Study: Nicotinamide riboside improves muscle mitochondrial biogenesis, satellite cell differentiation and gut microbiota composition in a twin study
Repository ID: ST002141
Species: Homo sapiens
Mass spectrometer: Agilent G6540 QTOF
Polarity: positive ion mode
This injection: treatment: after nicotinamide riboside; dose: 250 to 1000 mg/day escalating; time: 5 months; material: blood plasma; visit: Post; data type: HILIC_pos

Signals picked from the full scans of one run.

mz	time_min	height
447.309	0.55	1.1e3
1186.588	0.55	1.1e3
1330.662	0.55	1.1e3
821.411	0.55	1.1e3
954.468	0.55	1.0e3
890.446	0.55	9.6e2
266.223	0.55	9.4e2
531.284	0.55	9.1e2
237.232	0.55	9.0e2
861.422	0.55	8.5e2
364.306	0.55	8.4e2
1156.570	0.55	7.4e2
863.435	0.55	7.1e2
300.203	0.55	5.4e2
170.119	0.56	1.6e3
239.080	0.56	1.5e3
1158.586	0.56	1.4e3
856.451	0.56	1.4e3
1144.573	0.56	1.3e3
1056.521	0.56	1.3e3
854.435	0.56	1.1e3
199.130	0.56	8.9e2
337.143	0.56	8.6e2
1272.625	0.56	6.9e2
870.438	0.56	6.8e2
309.297	0.56	6.3e2
300.142	0.56	5.5e2
336.320	0.57	1.8e3
319.129	0.57	1.4e3
986.509	0.57	1.3e3
317.158	0.57	1.1e3
984.502	0.57	1.0e3
1274.637	0.57	1.0e3
1288.652	0.57	1.0e3
208.167	0.57	8.7e2
784.397	0.57	7.5e2
333.300	0.57	7.3e2
1230.610	0.57	7.1e2
1086.532	0.57	6.5e2
262.254	0.57	6.5e2
